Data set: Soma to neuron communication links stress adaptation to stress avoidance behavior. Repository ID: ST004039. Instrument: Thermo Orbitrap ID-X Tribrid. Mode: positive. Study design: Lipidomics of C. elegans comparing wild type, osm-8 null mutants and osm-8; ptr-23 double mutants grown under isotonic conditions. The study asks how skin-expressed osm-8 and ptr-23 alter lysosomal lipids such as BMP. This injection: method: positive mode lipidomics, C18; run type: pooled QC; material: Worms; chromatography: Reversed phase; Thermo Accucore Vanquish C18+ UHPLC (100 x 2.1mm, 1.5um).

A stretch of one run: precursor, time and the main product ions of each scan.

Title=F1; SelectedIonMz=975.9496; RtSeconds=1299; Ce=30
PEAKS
(102.1275,100)
(661.6076,43)
(662.6136,35)
(676.6348,34)
(617.5482,25)
(660.6014,24)
(675.6288,21)
(678.6371,20)
(618.5445,20)
(677.6349,18)

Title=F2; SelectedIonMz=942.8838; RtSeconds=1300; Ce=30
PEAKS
(617.5736,100)
(111.1169,94)
(804.9765,79)
(211.0617,75)

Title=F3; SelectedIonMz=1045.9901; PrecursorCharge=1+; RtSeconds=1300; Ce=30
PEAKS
(283.0056,100)
(122.0396,88)
(431.7103,81)
(173.4401,81)

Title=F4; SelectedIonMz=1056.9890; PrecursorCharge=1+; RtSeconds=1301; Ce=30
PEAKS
(118.4181,100)
(329.9461,94)

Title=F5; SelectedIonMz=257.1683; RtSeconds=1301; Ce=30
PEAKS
(257.1671,100)
(175.0907,12)

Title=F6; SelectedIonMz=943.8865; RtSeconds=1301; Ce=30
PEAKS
(631.5593,100)
(647.5815,52)
(243.1513,51)
(113.0958,43)

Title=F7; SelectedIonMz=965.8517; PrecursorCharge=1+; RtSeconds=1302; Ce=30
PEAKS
(965.8499,100)
(669.5756,5)
(683.5992,3)
(661.6195,3)
(647.5929,3)
(625.5104,3)
(639.5318,3)
(256.0791,3)
(659.1812,2)

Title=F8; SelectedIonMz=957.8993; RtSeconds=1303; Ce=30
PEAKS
(149.5839,100)
(268.6681,93)
(112.6102,92)
(368.1129,90)
(114.3520,89)
(283.5493,86)
(347.1073,84)
(496.7022,84)

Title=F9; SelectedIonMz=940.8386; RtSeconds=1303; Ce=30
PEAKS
(940.8403,100)
(181.4094,7)
(209.6230,6)
(465.7366,6)

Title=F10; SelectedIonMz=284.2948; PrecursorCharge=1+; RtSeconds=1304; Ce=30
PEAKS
(284.2948,100)
(103.4013,11)
(192.3225,11)
(58.2992,10)
(98.3296,10)
(65.7588,10)
(80.2059,10)
(122.0076,10)
(60.0525,9)
(100.2039,9)

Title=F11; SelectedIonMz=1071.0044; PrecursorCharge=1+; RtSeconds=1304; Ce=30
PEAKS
(231.1063,100)
(147.8437,96)
(142.0565,95)
(200.0639,90)

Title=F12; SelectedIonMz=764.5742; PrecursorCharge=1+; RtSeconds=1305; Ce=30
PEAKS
(102.1275,100)

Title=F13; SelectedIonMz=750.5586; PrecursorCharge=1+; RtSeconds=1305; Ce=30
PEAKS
(88.1119,100)

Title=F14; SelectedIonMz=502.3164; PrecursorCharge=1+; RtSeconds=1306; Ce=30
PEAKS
(88.1119,100)
(88.6772,18)
(445.0937,16)
(343.1792,16)
(66.1363,16)
(83.4553,15)
(109.4827,14)

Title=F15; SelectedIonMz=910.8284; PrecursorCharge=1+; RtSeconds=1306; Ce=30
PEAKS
(910.8273,100)
(609.5715,10)
(608.5657,8)
(95.0858,6)
(231.2743,5)

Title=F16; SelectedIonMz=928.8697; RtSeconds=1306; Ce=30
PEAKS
(142.4369,100)
(115.8260,98)
(629.5424,87)
(320.2375,83)

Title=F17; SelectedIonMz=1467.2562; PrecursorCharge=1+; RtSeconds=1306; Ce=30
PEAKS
(1075.7627,100)
(451.3886,94)
(589.5236,94)
(224.6230,85)
(152.2582,83)

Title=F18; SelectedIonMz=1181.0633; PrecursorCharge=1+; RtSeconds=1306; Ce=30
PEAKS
(721.2352,100)
(516.6010,88)
(953.1971,83)
(122.9450,81)
(1074.8942,81)
(175.0143,81)
(344.3886,81)
(1068.6655,79)
(631.6179,79)
(218.2235,78)

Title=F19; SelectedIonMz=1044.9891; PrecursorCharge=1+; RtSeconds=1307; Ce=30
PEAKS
(893.3499,100)
(979.9844,69)
(339.2455,69)

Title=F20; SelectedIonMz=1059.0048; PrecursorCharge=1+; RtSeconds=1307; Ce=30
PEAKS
(218.2536,100)
(120.0461,86)
(151.3730,82)

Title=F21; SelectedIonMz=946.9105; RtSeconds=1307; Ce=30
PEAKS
(647.5992,100)
(633.5811,86)
(661.6103,81)
(589.5245,33)
(109.1006,33)
(122.1289,25)
(172.0294,23)
(167.0501,23)

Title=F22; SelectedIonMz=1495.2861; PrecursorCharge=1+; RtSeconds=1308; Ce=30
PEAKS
(589.5150,100)
(603.5292,53)
(963.5235,52)
(1210.0311,49)
(575.5028,48)
(1488.1593,44)
(617.5562,42)
(314.3598,41)
(473.9064,40)

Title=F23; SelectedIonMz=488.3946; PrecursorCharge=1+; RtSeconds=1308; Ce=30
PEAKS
(88.1122,100)
(102.1278,57)
(236.1561,50)
(314.0937,41)
(190.9881,40)

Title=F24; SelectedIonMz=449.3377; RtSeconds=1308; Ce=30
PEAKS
(59.0604,100)
(88.1122,30)
(151.6687,27)
(92.9433,26)
(206.4568,25)

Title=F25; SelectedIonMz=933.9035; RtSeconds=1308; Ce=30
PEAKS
(633.5822,100)
(619.5688,94)
(577.5212,89)
(661.6374,89)
(366.9661,87)
(620.5733,80)
(121.8538,80)
(123.1164,74)
(437.3022,74)
(97.9538,71)

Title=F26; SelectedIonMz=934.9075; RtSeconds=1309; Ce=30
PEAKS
(649.6143,100)
(633.5847,54)
(577.5195,52)
(647.6038,51)
(621.5828,43)
(635.5972,38)
(605.5550,32)
(868.1179,30)
(109.1010,28)
(591.5374,27)

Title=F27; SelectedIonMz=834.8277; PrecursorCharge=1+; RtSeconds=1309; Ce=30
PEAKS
(834.8261,100)
(549.4877,61)
(575.5024,55)
(311.2942,52)
(109.1013,41)
(95.0856,36)
(550.5604,28)
(135.1168,22)
(283.2621,22)
(144.8626,20)

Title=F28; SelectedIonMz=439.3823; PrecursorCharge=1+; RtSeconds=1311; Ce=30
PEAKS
(318.5273,100)
(88.0698,88)
(104.9538,87)
(367.5539,85)
(63.6458,83)
(151.7268,75)

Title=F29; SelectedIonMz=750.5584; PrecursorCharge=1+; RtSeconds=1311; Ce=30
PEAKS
(88.1119,100)

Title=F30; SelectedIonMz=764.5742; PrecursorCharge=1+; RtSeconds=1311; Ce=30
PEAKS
(102.1275,100)

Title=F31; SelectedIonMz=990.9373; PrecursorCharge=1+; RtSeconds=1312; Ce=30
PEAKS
(150.4580,100)
(158.5224,99)

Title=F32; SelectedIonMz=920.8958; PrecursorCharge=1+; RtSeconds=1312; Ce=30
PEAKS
(773.4680,100)
(168.0755,97)
(778.5336,97)
(641.3291,95)
(106.0993,92)

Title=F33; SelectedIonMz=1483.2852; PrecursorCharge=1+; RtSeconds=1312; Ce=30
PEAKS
(563.5034,100)
(459.3141,96)
(506.0001,93)
(358.2357,87)
(355.2505,87)
(229.0703,87)

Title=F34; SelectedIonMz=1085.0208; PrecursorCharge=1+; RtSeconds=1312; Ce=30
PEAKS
(442.6783,100)
(129.8996,98)
(517.0375,90)
(117.0150,85)

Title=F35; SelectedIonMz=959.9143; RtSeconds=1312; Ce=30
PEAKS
(174.7121,100)
(402.1464,94)

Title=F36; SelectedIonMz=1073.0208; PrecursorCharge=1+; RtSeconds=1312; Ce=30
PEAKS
(236.1281,100)
(1042.4681,98)
(343.7536,91)

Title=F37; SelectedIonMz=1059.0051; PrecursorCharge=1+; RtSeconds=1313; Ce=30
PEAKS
(1030.4938,100)
(473.5856,85)
(257.9834,71)
(114.4357,70)
(266.4125,70)

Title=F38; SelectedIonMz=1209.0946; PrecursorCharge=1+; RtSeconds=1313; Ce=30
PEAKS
(932.2619,100)
(253.8128,98)
(871.1283,96)
(669.4414,96)
(355.3335,93)
(172.0172,93)
(149.8800,90)
(749.7164,89)
(1124.0529,88)
(569.1453,87)

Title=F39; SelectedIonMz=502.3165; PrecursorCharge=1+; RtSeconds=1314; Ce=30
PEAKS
(88.1117,100)
(355.2022,22)
(211.6351,22)
(178.6360,20)
(129.4706,19)
(53.7276,19)

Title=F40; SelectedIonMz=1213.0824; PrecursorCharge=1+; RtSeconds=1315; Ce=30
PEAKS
(186.0820,100)

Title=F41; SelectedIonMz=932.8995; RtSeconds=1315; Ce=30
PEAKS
(633.5955,100)
(619.5803,79)
(605.5836,44)
(645.5879,39)
(647.6029,38)
(603.5507,38)
(617.5525,31)
(642.4672,31)
(109.1012,28)
(618.5577,28)

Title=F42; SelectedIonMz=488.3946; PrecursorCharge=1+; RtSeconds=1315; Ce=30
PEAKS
(58.5825,100)
(88.1113,93)
(267.7155,91)
(122.7397,90)
(338.7964,89)
(76.6197,86)

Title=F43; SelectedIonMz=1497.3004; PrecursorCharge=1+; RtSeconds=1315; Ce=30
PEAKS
(617.0435,100)
(577.5231,89)
(1172.5481,76)
(764.5363,66)

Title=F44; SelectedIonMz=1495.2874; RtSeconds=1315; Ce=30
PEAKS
(1250.7349,100)
(218.8526,97)
(1176.6772,96)
(601.6440,95)
(1042.9175,92)
(406.4054,87)
(741.8610,86)
(638.8561,86)
(980.1199,85)
(1410.0214,85)

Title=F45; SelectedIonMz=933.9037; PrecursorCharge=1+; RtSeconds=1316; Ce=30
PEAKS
(132.1598,100)
(583.8892,90)
(628.7874,90)
(121.1013,86)
(361.0753,81)
(291.1799,81)

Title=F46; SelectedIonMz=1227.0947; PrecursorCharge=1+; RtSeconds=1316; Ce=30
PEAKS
(471.3134,100)
(1060.2755,99)
(331.8745,99)
(372.1096,95)
(270.1991,91)
(500.4152,90)

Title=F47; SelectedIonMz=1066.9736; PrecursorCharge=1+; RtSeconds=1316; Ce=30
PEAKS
(165.1849,100)
(275.9738,94)
(550.0419,92)
(245.2618,89)

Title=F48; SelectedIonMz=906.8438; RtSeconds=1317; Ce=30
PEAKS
(619.5735,100)
(798.0897,65)
(530.7244,63)
(300.1571,62)
(605.5667,62)
(876.8751,58)
(406.8274,58)

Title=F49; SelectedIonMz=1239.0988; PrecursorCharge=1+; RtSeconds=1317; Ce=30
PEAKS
(575.5071,100)
(135.1173,70)
(149.1325,68)
(576.5030,66)
(325.2730,63)
(161.1326,51)
(147.1178,43)
(175.1489,39)
(137.1322,39)

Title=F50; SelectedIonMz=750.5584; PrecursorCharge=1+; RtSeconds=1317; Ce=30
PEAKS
(88.1119,100)

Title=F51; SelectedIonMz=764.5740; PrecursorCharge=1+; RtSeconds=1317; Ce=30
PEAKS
(102.1275,100)

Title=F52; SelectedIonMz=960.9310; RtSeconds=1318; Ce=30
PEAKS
(647.6025,100)
(891.7448,63)
(109.8961,62)
(162.8923,56)
(281.2770,53)
(279.1482,52)

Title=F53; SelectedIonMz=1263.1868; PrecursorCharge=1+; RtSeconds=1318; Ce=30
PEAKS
(1034.6680,100)
(1167.6447,90)
(194.0573,73)
(136.0831,67)

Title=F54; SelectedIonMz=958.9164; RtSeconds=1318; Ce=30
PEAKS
(294.2145,100)
(145.2259,94)
(612.1857,89)
(194.4025,81)

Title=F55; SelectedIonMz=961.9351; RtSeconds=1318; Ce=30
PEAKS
(605.5531,100)
(649.6127,97)
(907.1180,82)
(524.0682,69)
(871.1706,66)
(139.1427,58)

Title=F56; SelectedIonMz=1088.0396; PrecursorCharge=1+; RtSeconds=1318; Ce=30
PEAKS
(540.5201,100)
(185.7956,88)
(285.4048,87)
(191.0526,82)
(128.3915,80)

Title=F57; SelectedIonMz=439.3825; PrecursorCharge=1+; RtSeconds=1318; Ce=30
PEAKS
(133.0856,100)
(89.0596,92)
(371.0251,71)
(299.7026,56)
(378.3939,54)
(364.9435,54)
(157.1441,52)

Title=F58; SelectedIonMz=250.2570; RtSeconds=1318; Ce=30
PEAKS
(132.1377,100)
(133.1421,78)
(118.1230,38)
(119.1261,24)
(167.9212,14)

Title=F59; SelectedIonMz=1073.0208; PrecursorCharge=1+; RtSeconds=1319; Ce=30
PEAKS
(127.5690,100)
(537.0211,91)

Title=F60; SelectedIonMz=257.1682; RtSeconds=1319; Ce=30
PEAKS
(257.1679,100)
(208.2064,10)
(223.8905,10)
(123.9185,9)

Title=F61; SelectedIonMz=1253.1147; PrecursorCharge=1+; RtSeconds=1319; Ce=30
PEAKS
(589.5206,100)
(149.1325,82)
(135.1175,56)
(147.1165,56)
(325.2742,48)
(339.2893,47)
(722.0988,43)
(394.2447,40)
(421.8917,38)
(151.1482,38)

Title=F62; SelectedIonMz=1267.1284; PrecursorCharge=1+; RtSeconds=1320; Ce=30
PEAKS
(603.5353,100)
(135.1171,58)
(487.8701,49)
(429.4116,45)
(199.0797,42)
(332.9974,39)
(402.3219,36)

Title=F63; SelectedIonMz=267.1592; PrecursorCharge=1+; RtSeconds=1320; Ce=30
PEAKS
(226.0771,100)
(75.3727,100)
(87.2316,98)
(188.5452,95)

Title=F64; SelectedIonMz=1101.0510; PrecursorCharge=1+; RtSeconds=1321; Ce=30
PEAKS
(133.5137,100)
(195.7761,90)

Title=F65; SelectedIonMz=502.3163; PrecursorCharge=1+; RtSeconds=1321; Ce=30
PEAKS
(88.1115,100)
(102.1271,19)
(108.0083,17)
(120.0523,15)

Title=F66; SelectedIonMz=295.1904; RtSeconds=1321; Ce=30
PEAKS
(116.6134,100)
(79.2156,90)
(61.0372,78)
(87.3853,75)
(55.0169,71)

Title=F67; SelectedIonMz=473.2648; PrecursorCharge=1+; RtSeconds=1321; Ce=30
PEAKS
(59.0604,100)
(88.1125,43)
(183.1799,32)
(252.7132,31)

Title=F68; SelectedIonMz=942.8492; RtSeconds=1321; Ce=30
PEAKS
(590.5889,100)
(294.4514,95)

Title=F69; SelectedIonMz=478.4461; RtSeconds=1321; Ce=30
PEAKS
(88.1119,100)

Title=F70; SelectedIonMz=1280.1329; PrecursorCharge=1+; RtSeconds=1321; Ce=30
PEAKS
(423.0873,100)
(159.2225,98)
(486.1239,97)
(415.4836,95)

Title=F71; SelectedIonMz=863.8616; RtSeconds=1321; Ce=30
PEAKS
(863.8691,100)
(564.5078,94)
(578.5193,85)
(95.0858,81)
(563.5084,78)
(577.5172,74)
(576.5125,65)
(109.1012,63)
(311.2954,53)
(490.7993,47)

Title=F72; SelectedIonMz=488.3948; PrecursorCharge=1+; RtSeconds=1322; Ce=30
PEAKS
(74.0962,100)
(121.3498,94)
(54.8785,85)
(188.9110,85)
(80.9273,77)

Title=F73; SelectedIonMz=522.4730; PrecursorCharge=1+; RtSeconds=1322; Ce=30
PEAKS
(88.1119,100)
(192.1877,62)
(68.9738,56)
(103.8872,52)

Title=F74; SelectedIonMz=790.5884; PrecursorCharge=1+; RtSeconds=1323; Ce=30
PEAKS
(89.0593,100)
(133.0862,100)
(773.5896,62)
(562.3765,56)
(730.8481,48)
(361.8027,44)
(90.1221,44)
(321.1501,44)

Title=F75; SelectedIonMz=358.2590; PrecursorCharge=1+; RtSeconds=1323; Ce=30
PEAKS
(88.1117,100)
(141.8191,59)
(63.9785,58)
(68.4232,55)
(101.6217,54)

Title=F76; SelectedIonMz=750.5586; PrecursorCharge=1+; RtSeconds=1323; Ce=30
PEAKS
(88.1120,100)

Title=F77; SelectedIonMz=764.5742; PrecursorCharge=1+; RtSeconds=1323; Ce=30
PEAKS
(102.1275,100)

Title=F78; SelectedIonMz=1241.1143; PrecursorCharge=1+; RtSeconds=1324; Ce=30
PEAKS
(981.6700,100)
(338.7223,92)
(358.2354,89)
(520.7988,85)

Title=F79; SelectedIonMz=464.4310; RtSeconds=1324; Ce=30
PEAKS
(74.0964,100)
(88.1121,14)
(256.6815,6)
(98.1927,6)
(92.6666,6)
(252.8161,6)
(89.7158,6)
(58.7101,6)
(74.5433,5)
(217.4725,5)

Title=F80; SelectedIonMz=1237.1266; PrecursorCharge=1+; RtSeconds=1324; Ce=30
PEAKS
(234.0206,100)
(210.4444,96)
(301.5089,95)
(148.1287,93)

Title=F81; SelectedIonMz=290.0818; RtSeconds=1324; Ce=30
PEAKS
(187.9775,100)
(205.9879,94)
(106.0861,76)
(169.9671,37)

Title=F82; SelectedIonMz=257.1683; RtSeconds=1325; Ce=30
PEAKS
(257.1678,100)
(175.0906,11)

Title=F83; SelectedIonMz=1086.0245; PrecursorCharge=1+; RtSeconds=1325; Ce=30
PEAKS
(417.8079,100)
(998.6935,100)
(278.8528,100)
(452.3511,90)
(604.6310,90)

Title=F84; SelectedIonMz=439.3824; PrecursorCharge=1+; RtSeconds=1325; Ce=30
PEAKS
(272.3784,100)
(107.4194,89)
(94.2638,86)
(427.8461,85)
(115.0628,83)
(53.8720,81)
(64.6978,79)
(406.2253,73)

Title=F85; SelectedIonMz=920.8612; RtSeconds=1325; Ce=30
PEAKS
(410.7726,100)
(143.6860,84)

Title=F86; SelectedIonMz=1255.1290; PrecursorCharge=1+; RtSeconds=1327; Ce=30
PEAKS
(591.5407,100)
(130.3184,97)
(738.5907,90)

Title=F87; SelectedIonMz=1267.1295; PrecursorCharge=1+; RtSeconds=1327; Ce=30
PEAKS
(603.5332,100)
(167.7398,57)
(163.1489,52)
(142.0201,49)

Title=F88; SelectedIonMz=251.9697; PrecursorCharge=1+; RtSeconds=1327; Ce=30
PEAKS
(102.1278,100)
(109.0445,17)
(63.4741,15)

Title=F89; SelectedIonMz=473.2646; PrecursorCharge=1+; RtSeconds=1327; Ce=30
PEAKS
(59.0603,100)
(71.3376,35)
(88.1120,33)
(63.4083,32)
(57.8304,29)

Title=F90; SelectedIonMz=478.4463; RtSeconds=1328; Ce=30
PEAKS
(88.1119,100)

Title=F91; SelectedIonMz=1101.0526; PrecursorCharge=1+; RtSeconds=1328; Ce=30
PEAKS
(505.0471,100)
(511.0507,99)

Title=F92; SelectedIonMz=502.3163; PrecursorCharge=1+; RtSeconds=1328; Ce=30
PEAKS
(88.1119,100)
(289.9623,24)
(53.5234,23)
(83.1290,22)
(100.0264,22)

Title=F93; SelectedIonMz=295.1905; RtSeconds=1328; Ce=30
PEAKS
(150.2500,100)
(62.1546,97)
(55.3985,95)

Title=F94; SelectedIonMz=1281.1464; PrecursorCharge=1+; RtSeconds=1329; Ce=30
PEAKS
(617.5504,100)
(149.1327,81)
(163.1482,63)
(339.2882,52)
(1254.8124,48)
(446.9077,44)
(137.1322,43)
(565.5625,43)

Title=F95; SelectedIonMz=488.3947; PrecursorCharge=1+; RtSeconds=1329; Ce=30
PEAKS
(88.1118,100)
(102.1275,56)
(233.8459,51)
(77.8803,46)
(78.9279,46)

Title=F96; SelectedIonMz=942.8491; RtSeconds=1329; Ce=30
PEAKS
(655.3927,100)
(356.1498,93)
(561.3760,91)

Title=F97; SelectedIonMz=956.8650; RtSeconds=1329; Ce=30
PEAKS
(703.1661,100)
(592.5225,95)
(236.9582,75)
(831.5816,73)
(143.9632,71)

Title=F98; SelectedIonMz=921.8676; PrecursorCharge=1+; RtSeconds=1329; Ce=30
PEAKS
(308.9516,100)
(107.1604,91)
(154.7624,88)
(385.4466,78)

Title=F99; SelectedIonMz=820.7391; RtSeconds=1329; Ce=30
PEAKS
(346.2451,100)
(201.2475,97)
(310.0579,94)
(126.8667,92)

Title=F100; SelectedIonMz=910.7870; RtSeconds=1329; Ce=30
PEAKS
(824.8444,100)
(313.4162,79)
(336.1330,74)

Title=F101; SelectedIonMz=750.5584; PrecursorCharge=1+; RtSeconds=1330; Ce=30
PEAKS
(88.1119,100)

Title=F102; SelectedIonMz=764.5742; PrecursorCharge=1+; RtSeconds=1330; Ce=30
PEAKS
(102.1275,100)

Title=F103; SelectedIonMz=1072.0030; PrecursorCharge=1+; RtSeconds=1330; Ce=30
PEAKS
(495.5629,100)
(449.0331,91)
(182.6004,81)

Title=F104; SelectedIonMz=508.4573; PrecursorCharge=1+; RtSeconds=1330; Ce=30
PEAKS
(88.1121,100)
(194.9566,22)
(322.9700,22)
(121.8326,22)
(115.9812,22)
(281.9874,21)

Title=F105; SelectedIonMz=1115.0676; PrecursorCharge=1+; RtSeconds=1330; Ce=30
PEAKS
(252.9602,100)
(160.8546,98)
(696.7991,88)
(151.1962,88)

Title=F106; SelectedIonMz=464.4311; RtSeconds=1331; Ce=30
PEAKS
(74.0963,100)
(88.1120,20)
(59.4194,6)
(108.6318,6)
(126.1692,6)
(220.6296,6)
(120.2043,5)

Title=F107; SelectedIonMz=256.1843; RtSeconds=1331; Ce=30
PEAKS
(256.1852,100)
(194.0102,49)
(149.1670,33)

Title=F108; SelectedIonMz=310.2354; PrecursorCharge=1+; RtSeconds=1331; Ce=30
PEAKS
(310.2385,100)
(277.2700,63)
(133.3511,60)
(175.9010,53)

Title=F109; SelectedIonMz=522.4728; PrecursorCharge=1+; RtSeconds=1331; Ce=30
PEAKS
(88.1121,100)
(102.1278,38)
(396.1150,38)
(113.8153,38)

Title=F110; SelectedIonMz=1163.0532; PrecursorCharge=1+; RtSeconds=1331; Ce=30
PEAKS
(201.4947,100)
(352.9006,93)
(249.1918,79)

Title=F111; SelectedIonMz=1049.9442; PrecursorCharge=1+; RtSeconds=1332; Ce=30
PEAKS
(1049.9496,100)
(458.7647,10)
(398.0994,9)
(194.2812,8)

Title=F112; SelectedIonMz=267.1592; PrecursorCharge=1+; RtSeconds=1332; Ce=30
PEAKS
(118.5943,100)
(63.9784,96)
(130.1070,94)
(52.4494,89)
(55.0624,88)

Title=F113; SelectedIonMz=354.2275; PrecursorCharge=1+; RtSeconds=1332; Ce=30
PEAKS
(88.1122,100)
(98.4260,98)
(127.3778,93)
(222.6601,92)
(99.2385,88)
(164.1778,86)
(238.3403,85)
(211.0874,81)

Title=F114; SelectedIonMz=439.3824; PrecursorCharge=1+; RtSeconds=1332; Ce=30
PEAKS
(133.0854,100)
(262.2010,85)
(294.7815,75)
(239.1487,74)
(135.8590,71)
(192.0427,67)
(80.0774,64)
(93.0175,61)

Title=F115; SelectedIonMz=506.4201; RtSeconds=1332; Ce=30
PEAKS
(88.1121,100)
(453.5020,61)
(212.1518,56)
(92.1097,54)

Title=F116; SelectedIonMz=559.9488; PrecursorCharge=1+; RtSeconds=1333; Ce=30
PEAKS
(543.9045,100)
(83.2742,50)
(91.4493,50)
(62.4411,45)
(94.6089,44)
(165.1030,41)

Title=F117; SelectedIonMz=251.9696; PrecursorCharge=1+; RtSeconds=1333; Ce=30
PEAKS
(102.1275,100)
(243.2249,19)
(67.0376,18)
(69.0512,18)

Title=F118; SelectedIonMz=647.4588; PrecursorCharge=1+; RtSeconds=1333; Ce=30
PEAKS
(647.4602,100)
(262.2221,14)
(301.0572,14)
(332.6532,14)
